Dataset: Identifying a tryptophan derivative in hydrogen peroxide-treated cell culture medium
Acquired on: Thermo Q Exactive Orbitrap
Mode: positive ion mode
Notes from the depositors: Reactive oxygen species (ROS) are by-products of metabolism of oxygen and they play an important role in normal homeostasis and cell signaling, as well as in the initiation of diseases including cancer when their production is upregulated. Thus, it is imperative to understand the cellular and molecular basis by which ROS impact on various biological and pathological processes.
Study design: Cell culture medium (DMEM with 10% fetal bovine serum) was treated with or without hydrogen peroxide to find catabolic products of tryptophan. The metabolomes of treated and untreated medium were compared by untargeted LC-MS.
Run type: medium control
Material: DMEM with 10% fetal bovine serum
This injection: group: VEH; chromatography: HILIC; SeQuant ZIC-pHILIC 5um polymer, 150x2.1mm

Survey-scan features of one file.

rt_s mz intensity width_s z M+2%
481 151.0576 2.1e5 16 - -
481 133.0592 1.0e5 16 - -
481 151.0552 1.0e5 13 - -
481 172.0399 7.2e4 16 - -
481 228.0346 6.4e4 12 - -
481 157.0644 6.4e4 12 - -
481 111.0593 4.9e4 17 - -
481 234.0487 4.6e4 18 - -
481 157.0782 4.5e4 14 - -
481 166.1071 4.2e4 12 - -
481 150.1246 3.3e4 16 - -
481 147.9835 3.1e4 64 - -
481 240.0278 2.9e4 18 - -
481 276.0713 2.6e4 15 - -
482 200.0354 1.7e5 17 - -
482 88.0910 1.6e5 11 - -
482 88.0610 1.4e5 7 - -
482 159.0915 9.0e4 18 - -
482 367.1589 7.2e4 14 - -
482 205.0428 6.9e4 14 - -
482 188.0229 4.3e4 17 - -
482 259.0196 3.7e4 18 - -
482 132.9647 3.6e4 63 - -
482 206.0938 2.8e4 19 - -
484 156.0372 3.5e5 17 - -
484 150.0255 3.2e5 17 - -
484 184.0711 4.4e4 18 - -
484 89.0424 2.6e4 17 - -
485 243.0522 1.4e5 15 1 -
485 108.0603 5.2e4 18 - -
485 132.0809 4.8e4 18 - -
485 157.0967 4.8e4 11 - -
485 93.0452 3.3e4 21 - -
485 409.1855 3.1e4 11 - -
485 170.0595 2.7e4 20 - -
485 299.1625 2.6e4 8 - -
486 164.0915 2.2e5 18 1 -
486 146.0600 1.4e5 15 - -
486 70.0658 8.4e4 10 - -
486 118.0653 7.8e4 15 - -
486 144.0806 6.5e4 17 - -
486 232.1170 6.0e4 26 - -
486 272.1247 4.6e4 16 - -
486 416.1838 4.5e4 14 - -
486 227.1131 4.3e4 18 - -
486 160.0602 3.0e4 16 - -
486 552.2634 2.7e4 8 - -
486 213.1590 2.7e4 36 - -
488 249.0602 1.2e5 17 - -
488 236.0721 5.5e4 65 - -
488 89.0732 3.7e4 9 - -
488 144.9502 3.2e4 66 - -
488 315.1573 2.8e4 51 - -
489 156.1076 2.1e5 5 - -
490 199.1992 3.1e4 43 - -
491 138.0547 7.6e4 19 - -
493 191.1021 6.3e4 21 - -
494 222.0967 5.4e4 22 - -
495 157.0605 5.7e4 20 - -
495 223.1282 5.3e4 17 - -
498 244.0785 1.9e5 39 - -
500 198.1960 3.3e5 39 - -
500 204.0862 1.2e5 22 - -
500 187.1073 1.1e5 20 - -
500 200.1753 6.9e4 16 - -
501 115.0609 1.8e5 14 - -
501 192.1241 1.8e5 19 - -
501 247.1022 1.6e5 15 1 -
501 258.1190 4.5e4 16 - -
501 221.0914 4.5e4 23 - -
501 114.0576 3.4e4 12 - -
501 144.0655 3.3e4 22 - -
502 210.1348 2.3e5 15 - -
502 112.0509 9.8e4 18 - -
502 245.0955 4.7e4 14 - -
502 113.0542 3.9e4 14 - -
502 190.1172 3.8e4 22 - -
502 269.0840 3.2e4 15 - -
502 186.0757 2.8e4 38 - -
504 244.0920 6.9e4 16 - -
504 257.1236 6.5e4 22 - -
504 224.1122 4.8e4 19 - -
504 246.0942 4.2e4 18 - -
504 176.0915 3.8e4 16 - -
504 246.0989 3.7e4 14 - -
504 396.9152 3.7e4 50 - -
504 90.0555 3.2e4 35 - -
505 86.0606 1.2e5 56 - -
505 194.1019 5.2e4 15 - -
505 221.1127 4.5e4 22 - -
505 98.0606 3.2e4 28 - -
506 237.0863 8.6e4 16 - -
508 144.9274 4.4e4 29 - -
508 124.0412 4.2e4 28 - -
508 406.1884 3.9e4 23 2 -
508 278.9023 3.8e4 31 - -
508 218.9358 3.4e4 31 - -
508 391.9597 3.3e4 37 - -
508 299.1092 3.2e4 44 - -
508 213.0728 2.6e4 39 - -
